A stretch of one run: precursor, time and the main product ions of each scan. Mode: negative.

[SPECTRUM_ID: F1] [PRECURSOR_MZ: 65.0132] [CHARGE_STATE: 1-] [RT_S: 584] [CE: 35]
m/z;rel_int
64.0054;3
64.9690;1
65.0133;100

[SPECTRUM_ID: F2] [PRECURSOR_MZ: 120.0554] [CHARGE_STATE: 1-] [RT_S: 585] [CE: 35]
m/z;rel_int
61.9872;8
65.0133;4
65.9973;2
67.0445;1
72.0766;2
79.0288;4
120.0556;100

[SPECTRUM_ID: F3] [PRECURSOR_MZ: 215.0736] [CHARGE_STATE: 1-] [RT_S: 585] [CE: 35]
m/z;rel_int
65.9570;10
66.9648;22
78.9176;18
80.9156;17
134.8643;18
136.8617;7
147.0997;8
149.1154;12
188.8791;31
215.0735;100

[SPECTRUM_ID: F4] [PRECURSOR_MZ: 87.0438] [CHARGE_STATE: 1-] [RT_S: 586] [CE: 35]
m/z;rel_int
68.9957;5
82.9379;5
87.0439;100

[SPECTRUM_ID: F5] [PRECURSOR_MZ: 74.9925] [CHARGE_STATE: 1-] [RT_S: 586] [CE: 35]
m/z;rel_int
74.9926;100

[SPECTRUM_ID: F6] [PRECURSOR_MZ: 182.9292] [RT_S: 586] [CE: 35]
m/z;rel_int
61.9871;100
78.9176;9
80.9156;9
182.9294;47

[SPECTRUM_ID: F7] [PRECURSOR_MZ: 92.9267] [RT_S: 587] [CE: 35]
m/z;rel_int
65.0133;13
65.9973;6
66.0167;3
69.0000;2
73.0102;10
78.9275;2
92.9268;100

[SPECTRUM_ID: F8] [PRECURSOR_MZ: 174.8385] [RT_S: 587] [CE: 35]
m/z;rel_int
78.9176;41
80.9156;49
174.8383;100

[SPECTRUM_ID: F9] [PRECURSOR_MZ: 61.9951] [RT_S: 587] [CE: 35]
m/z;rel_int
61.9871;100
61.9952;24

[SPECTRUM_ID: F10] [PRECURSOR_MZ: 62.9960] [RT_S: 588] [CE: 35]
m/z;rel_int
62.9961;100

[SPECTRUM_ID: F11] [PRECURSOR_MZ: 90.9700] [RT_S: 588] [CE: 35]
m/z;rel_int
50.0024;15
59.9660;1
64.0180;5
65.0132;3
74.9896;19
75.9610;3
90.9701;100

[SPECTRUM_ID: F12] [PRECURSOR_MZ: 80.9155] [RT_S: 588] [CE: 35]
m/z;rel_int
80.9156;100
80.9639;1

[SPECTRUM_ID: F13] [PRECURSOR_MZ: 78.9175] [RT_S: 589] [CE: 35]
m/z;rel_int
78.9176;100

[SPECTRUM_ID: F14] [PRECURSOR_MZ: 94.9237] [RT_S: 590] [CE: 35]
m/z;rel_int
76.9688;100
94.9238;3

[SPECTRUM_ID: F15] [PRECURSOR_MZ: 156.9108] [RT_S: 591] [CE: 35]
m/z;rel_int
61.9871;100
78.9176;6
80.9155;10
93.0526;11
130.0399;6
156.9109;38

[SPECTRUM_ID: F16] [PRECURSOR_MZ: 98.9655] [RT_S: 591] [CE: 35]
m/z;rel_int
67.0718;100
67.0739;75
69.9572;59
72.9871;59
92.0893;61
96.0724;59

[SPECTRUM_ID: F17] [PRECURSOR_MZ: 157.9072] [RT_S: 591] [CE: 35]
m/z;rel_int
61.9871;100
92.0494;2
157.9073;71

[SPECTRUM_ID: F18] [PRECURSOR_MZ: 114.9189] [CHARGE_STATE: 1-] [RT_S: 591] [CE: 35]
m/z;rel_int
71.0126;5
71.0490;4
73.0393;3
78.9176;7
114.9192;100

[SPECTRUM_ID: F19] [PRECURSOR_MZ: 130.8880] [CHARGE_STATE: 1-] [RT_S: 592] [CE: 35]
m/z;rel_int
130.8882;100
131.0354;2

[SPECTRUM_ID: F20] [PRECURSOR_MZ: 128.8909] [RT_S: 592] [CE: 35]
m/z;rel_int
128.8911;100

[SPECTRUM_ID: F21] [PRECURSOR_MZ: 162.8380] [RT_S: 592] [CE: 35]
m/z;rel_int
80.9156;4
82.0398;1
121.0509;4
136.0504;1
162.8382;100

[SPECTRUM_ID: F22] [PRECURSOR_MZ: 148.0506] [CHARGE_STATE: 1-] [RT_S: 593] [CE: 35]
m/z;rel_int
51.9310;17
65.0133;37
71.8943;18
74.9925;32
79.0286;18
92.0492;40
106.0396;45
108.0770;18
146.0962;51
148.0504;100

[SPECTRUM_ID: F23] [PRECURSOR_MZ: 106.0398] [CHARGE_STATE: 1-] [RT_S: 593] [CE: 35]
m/z;rel_int
59.9953;1
64.0180;11
65.0133;16
79.0289;1
106.0398;100

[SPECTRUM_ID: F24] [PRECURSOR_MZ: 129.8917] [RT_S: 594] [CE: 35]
m/z;rel_int
65.0133;2
89.0133;1
129.8919;100

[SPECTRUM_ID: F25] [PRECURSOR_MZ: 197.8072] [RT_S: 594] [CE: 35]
m/z;rel_int
61.9871;3
160.8412;39
162.8382;100
197.8074;69

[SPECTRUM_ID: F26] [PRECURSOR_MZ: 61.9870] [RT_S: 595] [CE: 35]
m/z;rel_int
61.9871;100
61.9951;20

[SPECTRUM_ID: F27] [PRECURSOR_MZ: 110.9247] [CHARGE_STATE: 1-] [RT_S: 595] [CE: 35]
m/z;rel_int
58.8995;1
67.9661;1
68.0129;2
110.9249;100

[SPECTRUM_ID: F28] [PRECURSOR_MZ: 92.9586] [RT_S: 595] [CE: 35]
m/z;rel_int
65.0134;24
65.9973;11
66.0166;6
73.0103;11
84.9714;5
92.9587;100

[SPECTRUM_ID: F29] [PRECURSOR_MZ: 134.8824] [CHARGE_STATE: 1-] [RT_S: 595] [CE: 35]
m/z;rel_int
99.9245;2
134.8825;100

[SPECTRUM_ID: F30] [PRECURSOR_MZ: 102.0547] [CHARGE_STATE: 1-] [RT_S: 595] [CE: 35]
m/z;rel_int
58.4306;7
58.5144;7
73.0282;56
86.9221;7
102.0548;100

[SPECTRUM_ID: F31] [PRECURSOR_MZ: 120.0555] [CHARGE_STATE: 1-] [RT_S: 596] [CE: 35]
m/z;rel_int
61.9871;10
65.0134;4
69.9307;3
77.9335;2
79.0290;6
120.0556;100

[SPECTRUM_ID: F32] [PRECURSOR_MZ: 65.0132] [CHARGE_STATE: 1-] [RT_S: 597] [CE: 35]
m/z;rel_int
64.0054;3
64.0472;1
65.0133;100

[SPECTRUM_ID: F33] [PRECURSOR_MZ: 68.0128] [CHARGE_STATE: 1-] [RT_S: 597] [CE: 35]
m/z;rel_int
50.0024;43
52.2429;2
53.3023;2
54.8500;2
57.7267;2
65.9974;3
68.0130;100

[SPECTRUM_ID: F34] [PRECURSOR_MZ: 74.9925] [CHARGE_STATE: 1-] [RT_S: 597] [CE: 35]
m/z;rel_int
59.9661;1
74.9925;100

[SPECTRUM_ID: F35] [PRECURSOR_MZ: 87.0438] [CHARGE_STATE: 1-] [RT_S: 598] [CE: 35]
m/z;rel_int
56.8239;5
60.8146;5
65.2726;6
72.1423;6
72.2091;6
78.3298;5
87.0439;100

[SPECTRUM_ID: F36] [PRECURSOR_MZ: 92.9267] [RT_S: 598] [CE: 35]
m/z;rel_int
55.9332;2
65.0132;5
65.9972;2
66.8874;2
73.0102;6
78.9628;2
92.9268;100

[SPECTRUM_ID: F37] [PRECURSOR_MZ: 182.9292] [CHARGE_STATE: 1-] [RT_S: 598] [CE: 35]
m/z;rel_int
61.9871;100
78.9176;3
80.9156;3
182.9293;48

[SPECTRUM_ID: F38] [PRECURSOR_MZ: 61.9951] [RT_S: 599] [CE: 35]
m/z;rel_int
61.9871;100
61.9951;16

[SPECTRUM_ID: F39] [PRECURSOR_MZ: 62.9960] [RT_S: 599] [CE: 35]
m/z;rel_int
62.9961;100

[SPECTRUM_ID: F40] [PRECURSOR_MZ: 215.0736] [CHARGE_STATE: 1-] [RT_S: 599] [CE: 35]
m/z;rel_int
65.9570;10
66.9648;21
142.9149;7
143.9997;6
144.0081;7
147.0998;8
149.1155;12
188.8791;70
189.8797;7
215.0736;100

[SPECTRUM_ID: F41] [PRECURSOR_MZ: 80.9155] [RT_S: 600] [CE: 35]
m/z;rel_int
80.9156;100
80.9639;1
81.0445;1

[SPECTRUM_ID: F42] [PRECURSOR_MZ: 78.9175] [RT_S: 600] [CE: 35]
m/z;rel_int
78.9176;100

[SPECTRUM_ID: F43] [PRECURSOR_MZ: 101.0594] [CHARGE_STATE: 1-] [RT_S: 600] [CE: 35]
m/z;rel_int
56.9945;10
58.0286;15
78.9767;8
101.0596;100

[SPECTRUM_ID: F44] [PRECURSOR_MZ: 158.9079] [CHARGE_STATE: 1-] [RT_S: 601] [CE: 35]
m/z;rel_int
61.9871;100
63.9913;2

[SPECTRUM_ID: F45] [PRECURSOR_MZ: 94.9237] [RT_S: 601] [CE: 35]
m/z;rel_int
76.9688;100
94.9238;5

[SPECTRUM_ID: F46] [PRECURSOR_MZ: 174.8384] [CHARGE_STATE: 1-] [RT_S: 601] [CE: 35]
m/z;rel_int
78.9176;40
80.9155;50
174.8383;100

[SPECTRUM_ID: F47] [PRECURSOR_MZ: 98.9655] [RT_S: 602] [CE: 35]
m/z;rel_int
67.1805;81
69.7009;88
70.0139;100
73.1431;89

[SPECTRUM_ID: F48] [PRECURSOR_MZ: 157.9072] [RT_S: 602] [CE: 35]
m/z;rel_int
61.9871;100
157.9073;69

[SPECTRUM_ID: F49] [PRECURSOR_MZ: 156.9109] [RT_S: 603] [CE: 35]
m/z;rel_int
61.9871;100
80.9156;4
93.0527;7
130.0400;5
156.9110;39

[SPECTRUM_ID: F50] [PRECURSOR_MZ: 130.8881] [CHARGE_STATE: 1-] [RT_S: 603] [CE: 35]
m/z;rel_int
130.8882;100

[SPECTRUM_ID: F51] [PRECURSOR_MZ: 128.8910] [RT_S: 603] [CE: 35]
m/z;rel_int
128.8910;100

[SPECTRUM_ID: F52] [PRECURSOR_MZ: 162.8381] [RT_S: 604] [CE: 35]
m/z;rel_int
80.9157;1
82.0399;1
121.0395;1
121.0508;4
136.0504;1
162.8382;100

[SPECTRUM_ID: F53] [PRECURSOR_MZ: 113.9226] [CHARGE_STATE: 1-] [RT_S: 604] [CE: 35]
m/z;rel_int
72.0079;10
74.9249;3
113.9227;100

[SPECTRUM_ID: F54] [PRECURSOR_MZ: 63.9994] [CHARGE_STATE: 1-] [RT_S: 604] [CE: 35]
m/z;rel_int
63.9613;2
63.9914;100
63.9995;15

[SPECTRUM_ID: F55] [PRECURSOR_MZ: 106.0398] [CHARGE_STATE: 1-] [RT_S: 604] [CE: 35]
m/z;rel_int
53.9523;1
59.9953;2
64.0181;11
65.0133;16
70.0049;1
73.0659;1
84.0200;1
106.0399;100

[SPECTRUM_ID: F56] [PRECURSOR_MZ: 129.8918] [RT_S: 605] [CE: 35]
m/z;rel_int
65.0133;4
89.0132;1
129.8919;100

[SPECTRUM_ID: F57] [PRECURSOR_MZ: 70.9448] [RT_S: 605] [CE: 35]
m/z;rel_int
50.8446;7
55.4162;8
64.0911;7
66.7165;8
70.9448;100

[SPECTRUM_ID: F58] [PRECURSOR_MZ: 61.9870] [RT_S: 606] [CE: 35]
m/z;rel_int
61.9872;100
61.9951;13

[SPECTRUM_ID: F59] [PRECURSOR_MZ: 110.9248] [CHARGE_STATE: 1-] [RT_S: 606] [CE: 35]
m/z;rel_int
110.9249;100
111.0188;1

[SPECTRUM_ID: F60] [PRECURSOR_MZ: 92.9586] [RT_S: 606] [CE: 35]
m/z;rel_int
65.0133;19
65.9973;8
66.0167;4
68.0766;4
70.9743;4
73.0103;12
85.9145;5
92.9587;100

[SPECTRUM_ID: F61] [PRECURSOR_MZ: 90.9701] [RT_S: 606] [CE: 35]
m/z;rel_int
50.0024;21
57.9157;2
59.9661;2
64.0181;6
66.0965;2
74.9896;16
90.9701;100

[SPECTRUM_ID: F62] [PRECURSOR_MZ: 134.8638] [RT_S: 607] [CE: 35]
m/z;rel_int
99.9246;1
134.8643;100

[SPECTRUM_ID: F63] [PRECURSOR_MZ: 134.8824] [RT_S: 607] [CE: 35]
m/z;rel_int
99.9246;2
134.8825;100

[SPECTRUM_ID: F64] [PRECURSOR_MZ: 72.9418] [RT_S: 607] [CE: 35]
m/z;rel_int
54.0054;7
54.3676;8
65.4161;8
72.9419;100

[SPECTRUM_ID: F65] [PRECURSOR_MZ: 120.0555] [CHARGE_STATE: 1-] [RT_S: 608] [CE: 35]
m/z;rel_int
61.9871;6
65.0133;3
79.0289;3
92.0797;2
105.0319;2
120.0556;100

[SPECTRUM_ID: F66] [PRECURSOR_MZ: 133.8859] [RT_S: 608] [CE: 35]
m/z;rel_int
65.0134;4
65.9973;1
68.0129;1
80.9155;1
91.0287;1
92.0129;1
92.0242;1
106.0398;1
107.0239;1
133.8860;100

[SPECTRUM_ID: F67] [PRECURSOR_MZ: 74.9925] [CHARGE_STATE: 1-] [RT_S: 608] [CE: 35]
m/z;rel_int
59.9661;1
74.9925;100

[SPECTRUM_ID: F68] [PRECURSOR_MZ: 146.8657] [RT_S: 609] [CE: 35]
m/z;rel_int
65.0132;1
66.0261;1
105.0446;2
146.8658;100

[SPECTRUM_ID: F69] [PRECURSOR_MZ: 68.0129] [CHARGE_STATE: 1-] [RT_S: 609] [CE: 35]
m/z;rel_int
50.0024;31
54.0277;2
56.3042;1
65.8031;2
65.9973;3
68.0130;100

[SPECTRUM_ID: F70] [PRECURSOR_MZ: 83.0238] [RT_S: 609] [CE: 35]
m/z;rel_int
56.0004;1
68.0005;1
83.0238;100

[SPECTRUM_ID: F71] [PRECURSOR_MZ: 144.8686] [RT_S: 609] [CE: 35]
m/z;rel_int
50.0682;1
59.0711;1
68.9200;1
77.0134;1
101.0595;3
118.0399;13
144.8687;100

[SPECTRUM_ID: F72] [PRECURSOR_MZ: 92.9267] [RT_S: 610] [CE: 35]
m/z;rel_int
65.0133;8
65.9973;4
73.0103;4
92.9268;100

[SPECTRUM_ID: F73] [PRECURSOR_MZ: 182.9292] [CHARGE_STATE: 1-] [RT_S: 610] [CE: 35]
m/z;rel_int
61.9871;100
182.9294;48

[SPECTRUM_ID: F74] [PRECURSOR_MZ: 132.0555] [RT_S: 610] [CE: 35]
m/z;rel_int
67.0290;71
81.0445;14
91.0289;100
105.0446;32
132.0558;83

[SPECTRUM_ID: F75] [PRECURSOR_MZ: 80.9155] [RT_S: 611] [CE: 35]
m/z;rel_int
80.9156;100
80.9639;2
81.0445;1

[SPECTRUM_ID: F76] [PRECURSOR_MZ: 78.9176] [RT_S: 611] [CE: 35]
m/z;rel_int
78.9176;100

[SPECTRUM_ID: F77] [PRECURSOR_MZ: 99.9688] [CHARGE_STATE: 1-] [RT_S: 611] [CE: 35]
m/z;rel_int
58.0286;100
61.0736;17
71.9105;21

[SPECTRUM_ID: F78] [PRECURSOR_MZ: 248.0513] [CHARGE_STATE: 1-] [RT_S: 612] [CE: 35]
m/z;rel_int
55.0529;6
130.8879;7
141.8487;7
166.0533;90
168.0496;11
196.0644;100
198.0599;23
211.9633;28
220.9877;17
248.0539;9

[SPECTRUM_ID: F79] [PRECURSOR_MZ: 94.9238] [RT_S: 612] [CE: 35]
m/z;rel_int
76.9688;100
94.9239;8

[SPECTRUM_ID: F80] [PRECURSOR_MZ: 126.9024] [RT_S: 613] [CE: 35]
m/z;rel_int
68.9222;3
71.9311;4
126.9025;100

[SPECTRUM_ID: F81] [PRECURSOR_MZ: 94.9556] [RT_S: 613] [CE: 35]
m/z;rel_int
76.9688;100

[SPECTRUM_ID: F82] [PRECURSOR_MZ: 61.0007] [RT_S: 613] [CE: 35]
m/z;rel_int
60.9919;100

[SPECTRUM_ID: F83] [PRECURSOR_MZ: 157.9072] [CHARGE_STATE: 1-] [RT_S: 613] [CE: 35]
m/z;rel_int
61.9871;100
157.9074;67

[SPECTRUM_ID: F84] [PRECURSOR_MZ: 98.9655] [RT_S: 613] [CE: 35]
m/z;rel_int
52.9149;100
67.9993;98
71.0324;98

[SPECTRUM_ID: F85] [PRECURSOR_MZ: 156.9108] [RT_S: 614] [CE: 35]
m/z;rel_int
61.9871;100
65.0133;2
93.0527;7
130.0400;6
156.9110;40

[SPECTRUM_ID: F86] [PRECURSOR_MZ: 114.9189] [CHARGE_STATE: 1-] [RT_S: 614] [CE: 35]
m/z;rel_int
71.0126;3
71.0489;2
73.0393;2
75.9427;1
78.9175;1
86.8963;1
114.9191;100

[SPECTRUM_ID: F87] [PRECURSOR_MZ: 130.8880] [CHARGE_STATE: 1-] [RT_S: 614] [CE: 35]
m/z;rel_int
130.8881;100

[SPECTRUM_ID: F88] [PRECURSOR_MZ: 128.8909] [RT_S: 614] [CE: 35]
m/z;rel_int
128.8911;100

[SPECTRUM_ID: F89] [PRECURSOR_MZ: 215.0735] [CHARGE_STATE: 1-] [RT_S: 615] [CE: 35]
m/z;rel_int
65.9570;9
66.9649;23
112.9217;5
142.9150;33
144.0082;10
147.0998;9
149.1156;13
188.8791;68
189.8800;6
215.0737;100

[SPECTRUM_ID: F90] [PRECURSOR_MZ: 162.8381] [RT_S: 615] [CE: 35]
m/z;rel_int
65.0132;1
81.0444;1
82.0397;1
120.0553;1
121.0393;1
121.0508;6
136.0505;2
162.8381;100

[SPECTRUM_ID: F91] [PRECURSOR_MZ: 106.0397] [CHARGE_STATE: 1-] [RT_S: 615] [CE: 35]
m/z;rel_int
59.9953;1
63.9086;1
64.0180;10
65.0133;16
75.9720;1
79.0289;1
106.0398;100

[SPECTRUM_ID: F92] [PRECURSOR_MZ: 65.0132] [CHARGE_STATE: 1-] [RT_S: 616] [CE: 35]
m/z;rel_int
63.9611;1
64.0054;3
64.9690;1
65.0133;100

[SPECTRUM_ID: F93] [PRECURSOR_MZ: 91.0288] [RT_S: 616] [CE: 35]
m/z;rel_int
50.0024;19
59.0127;3
59.9661;4
62.9014;2
64.0180;5
65.0133;2
65.0893;2
74.9895;15
75.9610;3
91.0289;100

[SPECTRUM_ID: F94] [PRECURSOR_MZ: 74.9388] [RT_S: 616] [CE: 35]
m/z;rel_int
59.9661;67
74.9389;100

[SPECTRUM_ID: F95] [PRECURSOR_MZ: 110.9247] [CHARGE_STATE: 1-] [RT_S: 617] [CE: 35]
m/z;rel_int
82.9609;1
110.9249;100

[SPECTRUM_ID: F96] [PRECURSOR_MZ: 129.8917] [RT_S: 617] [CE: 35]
m/z;rel_int
65.0133;2
89.0134;1
129.8919;100

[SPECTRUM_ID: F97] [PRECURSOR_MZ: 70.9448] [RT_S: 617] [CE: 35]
m/z;rel_int
58.2457;6
66.1868;6
70.9448;100

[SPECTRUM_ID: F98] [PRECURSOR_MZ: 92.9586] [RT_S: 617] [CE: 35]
m/z;rel_int
65.0133;51
65.9973;26
73.0103;14
74.9895;7
92.9587;100

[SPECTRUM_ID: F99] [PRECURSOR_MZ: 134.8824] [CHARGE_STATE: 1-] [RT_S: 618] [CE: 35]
m/z;rel_int
75.0076;2
99.9245;1
134.8825;100

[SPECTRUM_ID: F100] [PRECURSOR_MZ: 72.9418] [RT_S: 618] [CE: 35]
m/z;rel_int
51.4665;5
53.9036;6
60.1763;5
60.7377;6
63.9690;6
66.0267;6
66.0856;5
72.9419;100

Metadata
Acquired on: Q Exactive
Study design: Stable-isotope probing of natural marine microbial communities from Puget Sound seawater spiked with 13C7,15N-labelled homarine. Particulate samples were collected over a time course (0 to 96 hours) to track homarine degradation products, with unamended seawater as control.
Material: marine particulate matter on filter
Time: 12 hours
Dose: 90 nM
Method: HILIC negative mode DDA
Treatment: 13C7,15N-labelled homarine
Setting: Puget Sound seawater, 8 m depth, summer
Latitude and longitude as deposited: 48.15 N, 123.01 W
Title: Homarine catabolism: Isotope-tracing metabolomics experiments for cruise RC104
